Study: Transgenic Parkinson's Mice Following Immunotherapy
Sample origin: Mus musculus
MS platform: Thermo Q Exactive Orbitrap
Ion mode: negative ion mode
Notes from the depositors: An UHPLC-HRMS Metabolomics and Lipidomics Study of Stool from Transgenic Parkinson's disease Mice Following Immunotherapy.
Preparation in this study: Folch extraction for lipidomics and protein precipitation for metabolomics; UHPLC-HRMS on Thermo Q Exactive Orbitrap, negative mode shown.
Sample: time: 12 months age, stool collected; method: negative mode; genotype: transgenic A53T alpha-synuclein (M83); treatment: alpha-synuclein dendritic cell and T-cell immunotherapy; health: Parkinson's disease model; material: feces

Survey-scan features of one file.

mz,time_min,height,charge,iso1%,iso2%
385.010,10.81,2.1e4,-,-,-
521.028,10.81,2.0e4,-,-,-
248.932,10.81,1.8e4,-,-,-
248.907,10.81,1.6e4,-,-,-
605.072,10.82,1.4e4,-,-,-
248.920,10.83,2.6e4,-,-,-
248.985,10.83,1.5e4,-,-,-
713.595,10.86,1.5e4,-,-,-
249.004,10.89,2.5e4,-,-,-
521.041,10.89,1.7e4,-,-,-
656.839,10.91,1.6e4,-,-,-
249.013,10.91,1.4e4,-,-,-
385.017,10.93,2.0e4,-,-,-
248.994,10.93,2.4e4,-,-,-
740.641,10.93,1.4e4,-,-,-
808.628,10.95,3.7e4,1,53,23
656.931,10.96,1.8e4,-,-,-
798.636,10.98,2.8e4,-,-,-
248.921,10.98,3.2e4,-,-,-
384.859,10.98,2.4e4,-,-,-
682.634,10.99,2.1e4,-,-,-
520.800,11.00,2.4e4,-,-,-
384.869,11.00,1.9e4,-,-,-
248.926,11.01,2.7e4,-,-,-
248.915,11.01,2.0e4,-,-,-
248.999,11.02,3.4e4,-,-,-
656.931,11.02,1.9e4,-,-,-
356.105,11.03,1.7e4,-,-,-
390.892,11.05,1.7e4,-,-,-
656.840,11.05,1.5e4,-,-,-
520.786,11.08,1.9e4,-,-,-
248.935,11.09,1.7e4,-,-,-
952.770,11.10,1.6e4,-,-,-
763.627,11.11,1.7e4,-,-,-
1022.756,11.11,3.1e4,-,-,-
385.014,11.11,2.1e4,-,-,-
1088.744,11.12,1.5e4,-,-,-
521.035,11.13,1.8e4,-,-,-
762.624,11.14,2.8e4,-,-,-
733.609,11.16,6.9e4,-,-,-
